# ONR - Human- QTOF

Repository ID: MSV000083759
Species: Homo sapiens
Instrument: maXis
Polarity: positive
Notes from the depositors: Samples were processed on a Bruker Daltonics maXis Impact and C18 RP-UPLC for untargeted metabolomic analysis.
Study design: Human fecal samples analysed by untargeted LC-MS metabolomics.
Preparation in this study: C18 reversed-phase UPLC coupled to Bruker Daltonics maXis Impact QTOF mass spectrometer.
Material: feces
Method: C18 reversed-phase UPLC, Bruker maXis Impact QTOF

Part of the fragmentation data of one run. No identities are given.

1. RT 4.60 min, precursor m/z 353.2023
93.070   5
107.050   4
109.064   6
125.059   5
131.085   5
135.081   4
136.077   11
149.094   5
153.091   4
159.091   6
159.116   5
164.071   38
165.074   5
166.087   14
175.073   6
182.081   4
188.071   8
193.088   5
195.098   7
251.122   4
273.158   5
307.148   5
333.204   7
335.232   8
351.179   53
351.214   100

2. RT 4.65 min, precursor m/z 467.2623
107.049   5
110.072   4
156.078   6
165.088   4
180.101   4
211.096   3
224.131   4
225.073   3
251.128   17
265.141   8
291.153   4
309.168   6
323.149   3
333.173   4
349.163   4
351.179   13
405.220   3
407.202   5
422.303   4
447.236   9
449.248   15
450.256   6
451.228   3
464.237   6
465.248   80
467.262   100

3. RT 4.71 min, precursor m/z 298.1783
83.087   69
107.048   17
120.081   10
122.096   16
124.076   28
126.092   56
134.097   17
148.075   18
152.070   32
160.074   19
166.086   96
167.090   13
178.086   29
180.102   37
198.116   19
211.124   22
212.131   43
213.137   46
225.140   30
226.145   28
227.154   9
269.129   9
270.137   24
271.146   34
272.153   32
273.157   14
285.160   100
286.164   31

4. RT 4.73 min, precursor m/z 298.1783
83.086   36
105.071   18
106.067   16
107.049   18
108.081   17
124.077   26
126.091   75
133.066   53
134.067   17
145.102   15
152.070   26
160.076   17
161.098   15
166.086   100
178.085   31
180.102   37
198.113   17
203.055   15
211.072   19
211.124   25
212.130   42
213.139   59
225.137   25
226.146   20
271.141   23
272.151   20
285.160   60
286.171   18

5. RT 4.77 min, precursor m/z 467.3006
119.085   19
123.118   16
125.096   17
131.086   18
145.101   25
157.101   26
159.117   28
161.133   27
171.117   30
173.133   48
183.117   17
185.132   17
187.148   39
197.131   17
199.112   22
201.165   16
213.127   20
233.154   34
239.144   16
243.138   31
301.253   26
303.161   22
313.216   20
351.177   18
355.226   16
361.274   21
449.255   17
465.247   100

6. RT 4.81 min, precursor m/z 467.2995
125.095   5
167.070   5
245.138   5
267.119   5
325.159   4
345.144   100
346.151   19
349.201   4
351.179   5
365.193   4
409.221   4
447.233   5
449.254   12
464.234   6
464.271   8
465.247   61

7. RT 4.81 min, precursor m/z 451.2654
119.086   2
123.082   4
125.096   5
151.075   4
161.134   2
171.102   5
183.101   3
227.126   3
245.137   6
249.145   2
251.123   2
287.150   3
335.151   3
335.184   7
336.182   3
391.208   3
393.223   2
430.331   6
431.205   5
431.335   4
433.223   4
433.257   10
434.220   3
435.277   3
448.258   3
449.219   24
449.252   50
451.267   100

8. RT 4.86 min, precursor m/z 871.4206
167.072   5
181.049   7
275.174   10
305.069   18
344.169   5
391.209   5
417.157   6
435.240   7
456.159   5
467.248   7
468.250   43
469.251   15
559.305   7
575.288   6
579.234   7
593.336   74
594.340   29
595.336   11
684.379   36
685.383   17
686.389   8
700.379   11
748.341   34
749.344   15
750.352   6
869.399   5
869.513   6
871.420   100

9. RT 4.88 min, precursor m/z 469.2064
125.097   7
126.093   7
180.103   5
207.098   6
225.077   4
245.138   4
251.126   7
287.140   22
309.169   4
329.151   6
330.131   6
345.144   35
346.148   8
347.161   23
351.175   6
367.210   5
409.223   5
412.224   9
449.248   23
450.250   4
466.252   15
466.286   11
467.263   100
469.205   89

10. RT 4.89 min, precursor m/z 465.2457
110.071   8
123.042   5
149.095   5
155.107   5
156.011   5
165.090   8
186.032   5
207.101   6
209.116   6
223.094   5
251.128   21
265.143   10
267.116   9
293.138   6
309.167   6
325.163   9
349.164   8
349.202   6
351.175   9
405.191   7
407.204   12
409.223   8
447.235   7
449.248   14
462.248   5
463.231   63
463.265   55
465.247   100

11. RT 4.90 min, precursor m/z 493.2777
133.101   3
135.081   4
153.091   3
165.091   4
335.188   3
369.144   3
379.177   3
473.251   7
475.273   7
476.260   3
477.247   3
490.246   4
490.288   3
491.263   65
493.279   100

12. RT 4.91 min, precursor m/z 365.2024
93.070   6
95.086   9
121.102   7
123.080   9
126.093   5
134.059   7
135.074   6
136.076   19
138.092   19
148.076   82
149.080   17
152.070   15
159.116   5
166.086   100
167.089   10
176.071   9
180.102   12
194.080   33
203.158   8
209.120   5
222.114   8
231.150   39
232.150   6
240.124   9
259.145   13
273.159   17
363.180   26
363.214   23

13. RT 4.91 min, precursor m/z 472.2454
83.087   13
125.096   10
126.091   15
149.095   9
165.090   9
180.103   19
269.131   24
270.125   11
285.128   10
287.139   95
288.144   13
302.138   12
329.151   27
330.136   25
345.147   14
347.160   100
348.164   23
409.214   9
412.225   34
425.213   13
469.206   50
469.240   28
469.279   23
470.206   12
470.249   12
470.283   12
470.320   12
472.243   81

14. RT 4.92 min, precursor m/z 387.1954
93.072   32
97.066   33
107.085   32
109.066   54
111.080   42
119.086   36
121.101   37
125.097   68
133.100   68
137.058   33
137.096   35
149.096   51
151.041   32
151.074   32
163.077   33
163.114   40
165.092   36
167.075   40
167.108   53
179.106   34
199.148   39
213.115   43
274.081   32
286.196   31
341.150   100
359.194   48
385.178   38
385.218   32

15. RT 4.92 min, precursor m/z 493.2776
107.087   4
123.081   5
125.096   8
145.101   4
149.094   5
153.090   4
167.107   8
171.102   8
193.085   5
227.128   10
245.141   10
251.125   4
273.222   4
305.162   5
414.336   4
473.256   8
475.263   9
490.252   6
491.261   92
493.278   100

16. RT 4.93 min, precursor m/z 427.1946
95.087   5
105.071   4
109.103   6
123.079   7
125.097   8
137.062   4
147.080   5
149.096   5
153.092   4
163.074   4
163.112   7
175.074   4
193.117   4
209.080   23
217.143   5
249.118   4
265.107   5
267.119   8
300.186   5
301.192   27
302.198   6
351.217   12
409.220   4
424.202   6
424.239   9
425.217   51
425.250   32
427.194   100

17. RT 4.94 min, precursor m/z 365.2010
95.085   30
99.045   22
109.065   18
119.085   21
121.064   23
125.061   20
135.082   26
136.078   18
137.061   30
137.093   21
145.101   20
148.075   62
149.094   22
159.119   20
165.090   23
166.086   100
209.115   66
222.112   18
231.147   32
247.139   23
249.144   38
263.082   24
273.161   26
306.246   18
307.190   27
349.198   47
363.179   87
363.212   86

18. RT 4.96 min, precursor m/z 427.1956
83.086   3
97.102   3
107.087   3
121.063   3
122.097   5
123.079   3
125.096   3
126.094   3
133.101   3
135.081   3
157.100   3
161.096   3
163.077   3
191.105   3
207.100   3
209.078   8
217.146   4
219.139   3
272.151   3
300.186   4
301.191   33
302.195   9
351.218   4
424.205   3
424.238   7
425.215   45
425.249   26
427.194   100

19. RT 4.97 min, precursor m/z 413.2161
97.101   10
107.085   7
123.081   7
125.096   12
133.103   11
135.080   7
145.101   7
149.096   8
151.075   7
153.093   9
165.092   7
167.068   6
175.110   6
183.102   8
197.079   14
203.125   9
209.117   14
211.095   10
225.115   8
239.133   6
253.101   7
267.118   8
290.140   6
410.225   10
410.262   10
411.200   26
411.236   34
413.216   100

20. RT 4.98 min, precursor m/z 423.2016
81.072   6
107.086   6
109.064   5
109.101   6
123.042   11
123.080   7
135.079   5
137.058   6
137.097   5
155.104   6
161.095   5
167.068   6
202.082   5
209.078   14
217.122   5
227.129   9
267.121   6
301.189   11
335.184   5
351.212   13
403.216   5
405.185   9
405.223   5
420.209   9
420.247   11
421.221   100
421.251   56
423.202   81

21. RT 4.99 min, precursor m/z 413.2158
95.087   3
97.101   3
105.070   3
107.085   5
109.065   5
121.101   5
125.059   3
125.096   7
133.065   3
133.102   4
145.101   3
149.095   4
153.092   3
161.099   3
167.070   4
167.107   5
171.102   3
177.091   3
180.102   3
205.083   3
207.136   3
225.108   3
410.220   3
410.265   7
411.199   12
411.234   14
411.276   6
413.215   100

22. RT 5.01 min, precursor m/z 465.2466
95.050   5
119.085   6
125.096   5
137.060   6
137.097   6
149.098   5
151.075   6
163.075   5
179.106   6
251.129   13
265.143   10
267.117   6
309.166   6
349.163   16
351.178   7
363.181   9
391.206   6
405.224   5
407.206   10
409.217   5
445.220   6
447.235   8
449.252   17
462.232   7
462.256   8
463.230   60
463.266   53
465.247   100

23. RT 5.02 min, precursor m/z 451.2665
249.146   3
251.124   5
293.135   3
335.183   11
391.205   3
393.226   8
404.292   4
405.225   3
430.333   3
431.205   3
431.243   4
433.256   9
434.264   3
448.244   4
449.252   64
451.267   100

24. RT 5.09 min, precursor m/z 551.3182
123.080   6
184.072   5
249.144   4
257.159   4
300.184   8
301.192   58
302.198   8
309.168   4
335.145   5
351.176   5
351.213   5
393.227   4
424.259   71
425.266   19
426.276   49
427.279   16
435.233   8
493.273   4
533.308   8
535.333   6
548.253   5
548.296   7
549.341   100
551.318   99

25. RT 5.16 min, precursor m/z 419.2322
83.087   31
93.072   11
97.101   36
107.087   17
109.103   10
111.081   52
125.096   79
126.098   10
135.082   18
139.075   16
143.106   10
153.092   21
157.087   80
171.101   51
175.098   22
189.111   24
213.113   75
214.116   18
227.128   100
228.132   16
231.123   75
245.139   100
383.205   20
401.219   21
403.212   16
403.250   11
417.191   29
417.227   47

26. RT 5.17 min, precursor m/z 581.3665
107.049   5
422.247   6
423.251   4
463.272   6
465.281   7
521.307   5
578.336   13
579.351   100
581.366   86

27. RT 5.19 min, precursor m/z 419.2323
83.087   20
97.102   21
107.085   7
111.082   22
125.097   46
126.099   5
129.092   7
135.081   5
139.075   17
153.091   10
157.086   50
158.090   6
171.102   34
175.097   16
189.112   20
213.112   92
214.116   8
227.128   100
228.132   12
231.122   42
232.127   6
245.138   43
246.140   4
383.208   18
401.217   31
402.219   5
417.223   9

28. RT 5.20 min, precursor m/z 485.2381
119.087   4
121.065   11
121.100   6
133.101   4
159.116   4
161.098   7
161.133   27
164.108   5
165.091   10
179.107   6
255.212   17
273.222   72
369.150   6
383.295   37
394.308   4
412.322   31
423.237   13
424.242   4
430.333   100
439.232   23
440.236   7
467.230   6
472.345   20
482.279   6
483.255   21
485.237   68

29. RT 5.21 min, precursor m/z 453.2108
209.079   7
251.125   9
291.156   4
309.168   9
335.184   6
433.258   9
450.255   6
451.267   71
453.210   100

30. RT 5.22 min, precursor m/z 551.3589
125.061   5
125.099   6
151.074   5
177.090   6
184.074   7
249.147   7
251.126   9
300.184   12
301.192   23
335.148   7
335.183   11
349.199   6
351.185   6
351.213   6
393.203   6
426.276   34
427.280   9
435.237   17
436.245   6
451.267   5
491.257   5
493.277   13
531.288   7
533.308   7
534.318   7
548.298   14
548.361   8
549.305   100

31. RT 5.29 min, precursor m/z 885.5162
343.167   8
344.168   4
369.224   2
403.203   2
413.221   2
426.219   2
427.239   5
435.236   2
437.216   2
439.259   2
443.199   2
453.246   2
466.236   2
467.232   2
468.257   6
469.249   5
477.222   2
483.258   2
514.195   2
593.334   4
594.328   2
595.357   2
760.434   18
761.440   8
762.437   3
882.492   3
883.499   13
885.515   100

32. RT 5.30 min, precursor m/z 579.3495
422.241   5
423.250   3
437.252   3
461.254   4
463.269   9
464.273   3
465.283   7
521.307   9
523.318   4
547.329   3
563.346   3
576.320   11
577.335   68
579.350   100

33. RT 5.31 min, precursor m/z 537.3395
419.208   5
477.247   5
517.318   6
534.283   7
534.310   8
535.292   79
535.323   100
537.340   99

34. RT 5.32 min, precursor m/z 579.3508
249.148   3
337.197   3
363.215   3
421.261   3
422.244   4
461.251   3
463.273   8
464.269   3
465.281   5
519.295   3
521.307   7
523.327   5
561.341   3
576.321   10
577.334   64
579.352   100

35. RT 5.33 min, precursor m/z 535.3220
125.096   3
135.080   3
137.058   3
137.096   3
209.117   3
233.118   3
245.146   3
251.125   5
263.132   3
319.150   3
337.199   3
351.183   3
379.218   3
419.207   7
419.242   10
420.249   3
435.236   3
475.266   3
477.252   4
477.280   5
478.290   3
517.310   5
518.318   3
519.334   3
532.303   6
533.274   50
533.308   52
535.322   100

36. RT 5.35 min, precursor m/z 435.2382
83.087   3
93.071   4
97.102   5
107.085   7
125.096   24
137.061   3
143.105   3
153.091   3
171.103   23
189.114   11
209.120   3
227.128   35
228.131   5
235.094   3
235.131   4
245.139   38
246.143   6
249.113   4
293.137   6
397.225   7
415.235   7
417.229   4
417.266   7
419.245   4
432.239   3
433.222   61
433.254   45
435.238   100

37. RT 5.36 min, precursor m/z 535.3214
121.099   3
149.095   3
151.076   3
171.102   3
225.115   3
227.135   3
251.124   5
290.215   5
291.158   3
309.167   7
335.185   3
377.197   4
379.212   4
393.225   3
419.206   6
419.240   9
437.253   3
475.267   3
477.279   5
515.273   3
517.280   5
517.314   7
519.333   3
532.260   4
532.311   4
533.279   47
533.306   54
535.323   100

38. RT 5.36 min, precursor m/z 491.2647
97.102   4
107.087   4
111.046   4
121.101   5
125.097   12
133.101   4
135.080   8
135.117   4
145.100   7
149.096   7
163.112   10
171.102   10
173.097   5
189.113   7
191.107   7
209.118   6
227.129   23
245.139   11
251.126   6
265.143   12
283.154   8
335.183   22
377.193   6
471.251   6
473.254   6
488.278   4
489.249   43
491.265   100

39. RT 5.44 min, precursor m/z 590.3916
125.097   22
143.108   16
153.089   16
155.108   22
157.085   16
160.134   27
171.103   34
189.113   16
207.102   17
213.109   15
227.128   91
228.130   26
229.145   22
245.138   58
267.160   15
379.209   28
399.240   44
400.240   17
435.244   21
471.191   26
476.282   21
535.293   15
537.336   18
573.303   16
587.305   33
588.316   29
588.379   20
590.391   100

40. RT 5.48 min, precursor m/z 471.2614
95.050   24
97.102   26
121.102   28
125.096   55
131.085   22
139.074   31
147.117   25
149.097   53
151.075   27
153.093   27
159.115   40
163.113   31
167.104   28
171.100   37
179.112   34
183.100   25
227.057   74
227.125   60
228.064   23
245.073   77
263.083   64
301.100   60
335.184   34
457.255   33
468.230   65
468.302   72
469.239   83
469.272   100

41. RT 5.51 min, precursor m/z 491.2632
121.100   6
123.081   6
125.097   8
133.102   5
145.101   5
149.096   6
151.076   5
163.113   4
171.102   4
191.106   5
227.129   11
245.137   8
249.150   4
283.154   4
309.169   4
333.169   4
335.185   33
336.187   10
375.208   4
377.196   7
393.236   4
471.252   5
473.255   5
474.265   5
475.272   4
488.265   4
489.249   51
491.261   100

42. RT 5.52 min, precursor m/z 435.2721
125.060   3
125.096   8
141.067   4
149.095   4
153.092   4
165.090   3
171.106   3
173.136   3
189.125   3
195.101   3
205.123   3
209.081   3
227.128   9
277.139   3
389.233   4
390.233   4
415.211   4
417.225   4
417.262   6
419.244   7
432.244   4
432.282   3
433.220   68
433.255   65
435.272   100

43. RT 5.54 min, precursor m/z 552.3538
125.096   12
171.103   11
181.122   4
184.074   4
191.107   8
193.122   4
245.138   15
290.213   34
291.219   9
295.150   7
308.223   16
335.182   16
336.185   4
349.199   8
364.247   10
365.255   5
382.257   10
391.214   5
393.226   5
435.238   7
493.281   6
533.307   4
534.344   6
549.306   46
549.377   19
550.306   32
550.367   14
552.354   100

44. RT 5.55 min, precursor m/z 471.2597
93.072   25
95.086   22
107.086   19
109.102   38
111.044   45
111.080   21
121.103   47
125.096   59
135.117   27
137.095   22
143.107   25
145.099   20
147.115   20
149.097   22
163.112   45
171.101   33
181.122   56
191.108   39
192.111   22
209.118   35
227.129   64
283.154   20
453.246   21
457.260   26
468.263   41
468.300   38
469.279   100
471.253   94

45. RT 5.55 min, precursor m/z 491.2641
97.101   8
111.044   9
111.080   6
125.097   12
135.116   6
149.097   7
153.128   9
163.111   13
165.092   6
171.101   9
181.123   19
191.106   11
209.119   13
227.130   42
245.138   14
251.126   6
265.143   6
283.154   9
335.183   46
336.186   8
377.197   7
430.335   9
453.250   7
471.256   8
473.257   8
489.249   48
489.279   36
491.263   100

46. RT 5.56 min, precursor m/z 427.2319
93.071   3
95.087   3
99.044   3
107.087   4
109.101   2
119.088   3
121.104   3
123.081   3
125.061   3
131.085   4
133.102   6
145.102   3
151.074   4
151.112   4
153.053   2
153.091   4
155.108   3
163.110   3
171.114   3
179.106   2
205.048   4
205.126   3
209.119   4
227.130   4
245.069   3
425.214   10
425.248   15
427.231   100

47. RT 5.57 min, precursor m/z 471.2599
93.071   18
97.063   24
107.086   26
109.103   26
111.081   20
123.079   24
125.096   39
127.077   23
131.088   33
133.104   30
135.082   27
135.117   18
139.075   17
149.099   18
153.091   39
161.097   31
163.113   25
165.094   23
171.116   21
175.147   21
181.086   17
209.123   22
227.123   20
468.235   53
468.303   65
469.246   64
469.281   100
471.266   53

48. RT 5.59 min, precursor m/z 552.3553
97.102   2
107.085   2
123.081   2
125.096   4
167.105   2
171.102   2
191.105   2
225.109   2
227.132   2
245.139   3
251.125   2
290.212   30
291.215   6
292.225   2
308.189   2
308.221   4
335.183   6
364.252   3
382.259   8
383.264   2
533.303   2
534.340   4
535.338   2
549.306   14
549.362   8
550.310   8
550.378   3
552.355   100

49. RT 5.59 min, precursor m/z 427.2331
95.086   12
97.103   10
105.071   13
109.066   11
119.085   24
121.102   14
123.080   24
125.058   10
125.095   28
133.100   13
137.097   12
141.091   12
145.106   10
151.112   10
153.092   17
163.075   11
163.113   13
165.126   10
209.116   12
217.159   14
221.150   11
227.128   19
239.132   10
249.147   13
424.312   11
425.222   30
425.250   41
427.230   100

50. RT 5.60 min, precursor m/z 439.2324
99.045   10
115.056   4
123.080   4
125.058   4
125.095   6
131.087   5
135.080   5
141.066   5
149.096   8
151.114   4
155.107   4
165.092   4
165.128   5
167.108   4
175.110   4
195.100   6
209.118   5
217.157   5
227.132   5
249.147   5
289.141   4
291.158   5
418.335   9
419.249   5
419.336   6
436.275   47
437.255   76
439.231   100

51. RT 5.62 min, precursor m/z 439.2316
97.065   5
107.086   7
109.066   8
121.101   6
125.095   5
133.102   6
135.082   6
135.119   7
137.059   5
141.066   16
145.100   5
151.112   5
161.094   5
163.113   7
165.093   7
237.113   5
249.146   16
251.125   7
267.126   5
335.197   5
418.330   12
419.245   9
419.335   5
436.277   76
436.335   6
437.217   23
437.254   80
439.232   100
